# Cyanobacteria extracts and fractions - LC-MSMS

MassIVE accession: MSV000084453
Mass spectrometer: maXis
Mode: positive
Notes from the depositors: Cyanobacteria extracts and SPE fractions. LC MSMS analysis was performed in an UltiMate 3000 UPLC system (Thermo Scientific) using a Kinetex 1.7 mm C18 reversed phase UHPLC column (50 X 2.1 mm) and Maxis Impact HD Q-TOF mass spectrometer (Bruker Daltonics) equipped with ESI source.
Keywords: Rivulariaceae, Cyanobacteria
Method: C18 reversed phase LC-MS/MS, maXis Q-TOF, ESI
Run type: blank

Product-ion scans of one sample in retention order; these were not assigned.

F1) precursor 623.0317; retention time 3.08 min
289.931 6
290.914 4
331.943 11
333.938 4
351.951 9
393.962 21
395.960 4
413.971 12
415.966 10
455.982 17
457.979 6
475.990 21
477.985 35
478.984 4
540.004 90
541.006 9
558.015 29
559.018 4
623.031 100

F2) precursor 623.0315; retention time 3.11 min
287.935 4
289.928 6
291.924 4
331.942 8
351.951 7
353.947 4
373.956 4
393.964 17
413.970 11
415.964 13
455.983 17
457.980 5
475.989 20
477.985 35
540.004 85
541.007 10
558.015 29
623.031 100

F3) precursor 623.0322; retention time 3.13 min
289.930 5
311.933 4
331.943 10
333.940 4
351.950 8
373.956 4
393.963 17
413.970 12
415.965 11
455.983 18
457.978 6
475.989 18
477.985 29
478.985 4
540.004 91
541.006 11
558.014 29
623.032 100

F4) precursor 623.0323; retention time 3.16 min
269.922 4
289.929 7
290.914 4
331.944 10
351.951 8
353.948 5
373.953 4
393.964 17
413.970 13
415.966 11
455.982 18
457.977 7
475.989 18
477.985 32
540.003 88
541.006 10
558.015 29
623.032 100

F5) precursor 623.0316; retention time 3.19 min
125.963 4
269.924 4
289.930 6
290.915 5
331.943 11
351.951 7
353.946 4
373.958 4
393.963 19
413.970 13
415.964 12
455.982 16
457.977 5
475.988 18
477.986 29
540.004 91
541.005 9
558.015 26
623.032 100

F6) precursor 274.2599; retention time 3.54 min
70.027 2
76.893 2
84.926 6
88.042 11
98.953 2
99.954 3
102.060 8
106.056 8
116.039 2
136.946 3
149.179 2
154.919 2
184.904 2
228.938 2
230.230 4
230.940 3
256.248 20
257.249 3
272.244 2
274.259 100

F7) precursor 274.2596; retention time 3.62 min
84.925 11
88.042 6
102.059 3
106.057 5
152.920 6
154.963 2
158.903 2
172.969 3
210.931 3
230.225 4
250.920 2
256.249 21
257.248 5
274.259 100

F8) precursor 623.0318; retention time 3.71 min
125.963 4
269.922 4
289.930 7
290.916 4
331.944 9
351.950 7
353.946 5
393.963 20
413.970 12
415.966 12
455.982 17
457.977 6
475.990 21
477.985 38
478.983 4
540.004 90
541.005 10
558.015 30
623.033 100

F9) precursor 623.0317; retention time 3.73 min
287.933 4
289.931 7
331.944 8
351.952 6
353.946 4
373.957 4
393.963 19
395.959 4
413.970 12
415.965 10
455.982 17
457.979 6
475.989 19
477.986 32
478.985 4
540.004 82
541.005 9
558.015 28
623.032 100

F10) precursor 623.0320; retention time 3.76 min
269.922 4
289.929 6
329.947 4
331.944 10
333.938 4
351.951 8
353.948 4
373.957 4
393.963 20
395.959 4
413.969 11
415.965 11
455.982 17
457.979 6
475.990 20
477.985 35
478.983 4
540.004 87
541.009 10
558.015 30
559.021 4
623.031 100

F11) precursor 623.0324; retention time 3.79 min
269.924 4
289.930 5
331.944 8
351.951 7
353.948 5
393.963 21
413.969 11
415.965 11
455.982 14
457.981 4
475.989 20
477.985 35
540.004 86
541.007 9
558.016 27
623.032 100

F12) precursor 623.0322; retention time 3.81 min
269.924 4
287.933 4
289.931 5
329.947 4
331.944 12
333.938 4
351.952 7
353.947 4
373.954 4
393.963 20
413.970 14
415.966 13
455.982 18
457.979 5
475.989 19
477.986 34
540.004 86
541.008 12
558.015 28
623.032 100

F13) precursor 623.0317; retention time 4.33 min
269.922 4
289.930 5
331.944 9
351.951 7
353.944 4
373.955 4
393.962 18
413.970 13
415.965 12
455.981 17
457.979 4
475.989 16
477.986 32
478.983 4
540.004 89
541.006 7
558.014 27
623.032 100

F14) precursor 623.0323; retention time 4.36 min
125.963 5
269.922 5
289.929 7
290.915 4
331.943 9
333.938 4
351.951 8
353.946 4
373.957 4
393.963 22
395.960 4
413.970 13
415.965 12
455.982 22
457.977 6
475.990 21
477.986 37
478.982 4
540.004 91
541.004 11
558.015 35
623.031 100

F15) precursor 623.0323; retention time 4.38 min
289.929 6
290.911 4
329.948 4
331.944 10
351.952 7
353.946 4
373.955 4
393.962 21
413.971 14
415.966 12
455.983 15
457.977 6
475.989 23
477.986 32
478.984 4
540.004 95
541.008 10
558.014 28
623.032 100

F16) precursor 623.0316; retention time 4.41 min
289.932 5
290.914 4
291.926 4
331.942 9
351.950 8
353.946 4
393.964 18
395.961 4
413.969 12
415.966 11
455.983 16
457.980 5
475.989 17
477.985 36
478.984 4
540.003 86
541.006 8
558.015 28
559.016 4
623.031 100

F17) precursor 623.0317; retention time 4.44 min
289.930 6
290.915 4
329.947 4
331.943 10
351.949 6
352.939 4
393.963 16
413.970 13
415.966 12
455.983 16
457.976 7
475.990 19
477.985 31
478.984 4
540.004 86
541.007 9
558.015 27
623.031 100

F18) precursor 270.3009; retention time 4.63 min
84.925 1
100.082 1
102.096 2
112.962 1
114.888 1
132.903 1
152.921 1
154.961 1
164.915 1
184.185 1
186.201 33
187.204 2
270.301 100

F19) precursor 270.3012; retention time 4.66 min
84.926 1
102.097 4
160.900 1
184.184 3
186.200 35
187.203 3
270.301 100

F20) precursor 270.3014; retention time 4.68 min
85.068 1
102.096 3
130.973 1
132.990 1
136.888 1
148.987 1
154.918 1
164.941 1
170.930 1
184.187 3
186.201 35
187.206 3
226.232 1
228.939 1
270.301 100

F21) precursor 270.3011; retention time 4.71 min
84.925 1
85.067 2
97.958 2
100.081 3
101.917 1
102.096 4
114.887 2
130.972 2
144.901 1
170.897 1
184.183 4
186.200 34
187.203 3
188.894 3
224.924 1
226.235 2
270.301 100

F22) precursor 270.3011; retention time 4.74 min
84.930 4
130.973 2
132.902 5
184.185 2
186.201 36
187.202 5
270.301 100

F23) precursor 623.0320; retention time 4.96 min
269.924 4
289.931 5
290.914 4
329.949 4
331.942 11
351.950 8
353.945 4
393.964 22
413.971 14
415.966 14
455.982 15
457.977 4
475.991 18
477.985 36
540.004 91
541.006 10
558.016 24
623.032 100

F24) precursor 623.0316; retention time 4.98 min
269.923 4
289.930 6
290.916 4
329.949 3
331.944 10
351.951 8
353.946 4
373.957 4
393.963 21
413.969 13
415.965 11
455.982 15
457.980 6
475.989 21
477.984 34
478.978 4
540.004 82
541.007 7
558.015 26
623.032 100

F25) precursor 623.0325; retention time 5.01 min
289.930 5
331.942 12
333.939 4
351.949 8
353.947 4
393.963 21
413.971 10
415.966 12
455.983 19
457.979 6
475.988 19
477.985 34
478.983 4
540.004 88
541.008 9
558.016 25
623.032 100

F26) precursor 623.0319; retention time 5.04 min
289.931 6
331.943 9
351.951 9
353.947 5
393.963 21
395.959 4
413.971 13
415.967 10
455.982 17
457.979 6
475.989 16
477.986 35
540.004 88
541.007 11
558.014 31
623.032 100

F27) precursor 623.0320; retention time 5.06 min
269.922 4
287.934 4
289.929 5
290.916 4
331.943 9
333.938 4
351.951 5
373.955 4
393.964 17
395.959 4
413.971 11
415.966 11
455.983 16
457.977 4
475.989 18
477.985 33
478.985 4
540.004 89
541.007 9
558.014 27
623.032 100

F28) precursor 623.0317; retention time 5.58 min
289.930 6
290.915 4
291.925 4
329.949 4
331.944 11
351.949 7
353.943 4
393.963 19
413.971 12
415.967 12
455.983 18
457.978 6
475.989 18
477.985 33
478.985 4
540.004 90
541.006 11
558.015 30
623.031 100

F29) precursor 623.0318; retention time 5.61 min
289.930 6
291.927 4
331.944 8
333.939 4
351.949 7
353.947 4
393.963 19
413.971 12
415.967 11
455.983 18
457.981 5
475.991 20
477.985 33
478.989 5
540.003 90
541.007 10
558.015 29
623.031 100

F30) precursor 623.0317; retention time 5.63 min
269.923 4
289.930 7
290.913 4
331.942 13
351.951 8
353.943 5
393.963 20
413.971 13
415.966 14
455.983 19
457.976 5
475.990 20
477.985 38
478.984 4
540.004 89
541.007 10
558.014 31
623.033 100

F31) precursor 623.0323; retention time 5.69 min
269.922 4
287.935 4
289.930 5
329.947 4
331.943 8
349.955 4
351.950 8
353.945 5
393.963 19
413.968 13
415.967 11
455.982 17
457.979 5
475.989 21
477.986 31
478.981 4
540.004 83
541.008 9
558.015 28
623.031 100

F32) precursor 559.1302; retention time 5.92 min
559.132 100

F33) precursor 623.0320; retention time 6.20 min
125.963 4
269.921 5
289.930 6
290.914 4
331.943 9
351.951 8
353.945 5
373.957 5
393.963 20
413.971 12
415.966 12
455.983 18
457.978 5
475.989 20
477.985 32
540.003 94
541.005 11
558.015 32
623.032 100

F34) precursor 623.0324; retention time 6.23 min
269.924 4
287.933 5
289.929 5
290.914 4
331.943 10
351.951 6
393.963 23
413.970 11
415.966 12
455.982 19
457.978 5
475.989 20
477.984 31
540.004 98
541.009 9
558.015 29
623.032 100

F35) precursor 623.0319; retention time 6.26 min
125.964 4
269.923 4
287.933 4
289.931 5
331.944 10
333.940 4
351.949 5
353.944 5
373.954 4
393.962 17
413.970 15
415.966 13
455.982 16
457.978 5
475.989 20
477.986 36
478.983 4
540.003 88
541.008 11
558.016 30
623.032 100

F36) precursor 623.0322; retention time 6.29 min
269.923 4
289.930 6
329.948 5
331.944 12
351.951 7
353.943 4
393.964 20
413.969 10
415.966 11
455.982 18
457.977 6
475.989 20
477.985 39
540.003 88
541.007 10
558.016 33
623.033 100

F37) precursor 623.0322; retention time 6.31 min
269.922 5
289.931 6
329.946 4
331.943 11
333.939 4
351.954 7
353.948 5
373.955 4
393.964 20
413.970 15
415.966 12
455.982 17
457.980 6
475.989 20
477.985 34
478.981 4
540.005 98
541.009 11
558.015 29
623.032 100

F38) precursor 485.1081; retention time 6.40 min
128.925 3
153.909 3
188.896 3
485.110 100

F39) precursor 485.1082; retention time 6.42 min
278.972 2
485.107 100

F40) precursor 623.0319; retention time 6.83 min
125.964 4
245.920 4
269.923 4
289.930 7
290.913 4
291.927 5
331.943 12
351.951 7
353.946 5
373.954 4
393.963 19
395.959 4
413.971 12
415.967 11
455.983 18
457.977 6
475.989 22
477.986 30
540.004 83
541.007 9
558.015 25
623.032 100

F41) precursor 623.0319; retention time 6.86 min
331.944 9
351.949 7
393.963 18
413.970 10
415.967 12
455.984 17
457.980 6
475.989 16
477.986 31
478.981 4
540.005 82
541.006 8
558.016 24
623.032 100

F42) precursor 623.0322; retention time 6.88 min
125.963 4
287.933 4
289.929 5
290.913 5
291.924 4
331.943 11
333.938 4
351.951 9
353.947 4
391.968 4
393.963 23
395.959 4
413.970 17
415.966 12
455.982 20
457.978 6
475.989 23
477.985 38
540.004 94
541.005 9
558.014 30
623.031 100

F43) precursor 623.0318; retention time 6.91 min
269.922 4
289.930 5
331.943 10
333.941 4
351.951 6
393.964 18
395.960 5
413.971 12
415.967 13
455.983 17
457.978 4
475.989 20
477.985 33
540.004 92
541.007 8
558.016 29
623.032 100

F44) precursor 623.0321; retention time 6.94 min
269.921 4
289.929 6
290.916 4
291.925 4
311.936 4
331.943 10
351.950 7
393.964 22
395.960 4
413.971 12
415.967 12
455.983 17
457.977 6
475.989 18
477.985 32
540.004 93
541.007 9
558.015 28
623.032 100

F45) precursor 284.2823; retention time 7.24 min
69.033 5
83.013 6
83.052 7
88.043 16
102.060 9
116.077 5
135.091 7
240.252 14
284.280 100

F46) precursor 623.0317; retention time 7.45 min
125.964 4
269.924 4
289.931 6
331.943 12
351.951 7
353.949 5
373.955 4
393.962 17
395.959 4
413.969 11
415.966 12
455.982 16
457.978 5
475.991 18
477.985 38
478.987 4
540.004 84
541.006 9
558.014 28
623.032 100

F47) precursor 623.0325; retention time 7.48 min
289.930 6
331.943 12
351.950 8
353.946 4
393.963 19
395.961 4
413.971 14
415.965 11
455.983 18
457.981 5
475.990 15
477.986 31
478.985 4
540.004 85
541.006 9
558.016 27
623.032 100

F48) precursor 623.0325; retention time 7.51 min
289.929 7
290.916 4
291.924 4
331.943 11
333.939 4
351.951 7
353.945 4
393.964 18
395.959 5
413.968 11
415.965 10
455.982 18
457.980 5
475.990 18
477.985 30
478.983 4
540.003 86
541.006 10
558.014 27
623.032 100

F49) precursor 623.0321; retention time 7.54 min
289.928 6
290.914 4
291.923 4
331.942 10
333.937 4
351.950 7
353.948 5
393.963 19
413.969 13
415.965 12
455.982 16
457.979 5
475.989 18
477.986 33
478.983 4
540.003 85
541.008 9
558.015 28
623.031 100

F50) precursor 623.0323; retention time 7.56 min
289.929 5
291.926 4
331.942 10
351.950 7
393.963 23
413.970 12
415.966 14
455.983 20
457.981 6
475.990 20
477.985 33
478.982 5
540.004 95
541.008 9
558.015 29
623.032 100

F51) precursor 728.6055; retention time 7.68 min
104.075 12
184.866 19
216.906 9
226.933 9
242.828 5
301.134 6
321.851 9
346.779 6
347.787 5
446.709 7
498.838 6
682.720 5
728.608 100

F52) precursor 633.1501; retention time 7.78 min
90.943 1
184.869 3
185.870 1
242.835 2
266.991 1
284.803 2
294.856 1
344.759 2
346.777 2
402.740 1
633.151 100

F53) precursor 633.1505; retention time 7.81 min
184.869 1
284.800 1
284.995 1
286.994 1
346.772 1
355.064 1
357.061 1
358.060 1
362.847 1
633.150 100

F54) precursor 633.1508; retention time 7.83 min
184.869 8
200.933 3
226.932 5
244.869 3
284.798 3
294.849 4
346.779 3
355.053 2
357.058 4
362.848 3
633.150 100

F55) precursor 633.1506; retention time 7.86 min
90.942 6
184.866 9
192.899 3
216.906 4
252.864 3
294.853 3
299.051 3
346.782 6
424.759 4
631.488 3
633.151 100

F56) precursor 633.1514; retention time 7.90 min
158.940 5
184.867 11
185.866 6
226.930 6
243.927 6
362.834 5
633.148 100

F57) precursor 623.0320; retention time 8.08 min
287.934 4
289.930 6
290.915 7
291.925 4
331.942 14
351.951 7
393.964 23
395.959 4
413.972 17
415.964 12
455.982 20
457.980 7
475.989 21
477.985 36
478.986 6
540.004 100
541.008 10
558.014 30
559.019 4
623.031 98

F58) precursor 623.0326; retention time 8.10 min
274.918 4
289.930 6
331.943 9
351.949 7
353.947 5
393.963 18
395.958 5
413.971 13
415.966 12
455.983 19
475.990 21
477.987 35
540.004 92
541.007 10
558.015 29
623.033 100

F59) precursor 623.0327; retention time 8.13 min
287.934 4
289.931 7
290.915 4
331.943 10
351.952 8
353.946 5
373.958 5
393.964 22
413.972 13
415.966 13
455.983 18
457.980 4
475.988 21
477.987 33
478.986 4
540.005 95
541.007 13
558.015 30
623.032 100

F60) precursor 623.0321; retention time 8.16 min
269.922 4
287.935 5
289.933 6
291.927 4
329.947 4
331.942 10
333.939 4
351.951 8
353.947 4
393.962 20
395.961 5
413.972 13
415.965 11
455.984 21
457.981 5
475.989 20
477.985 37
478.985 5
540.003 91
541.006 10
558.015 30
623.031 100
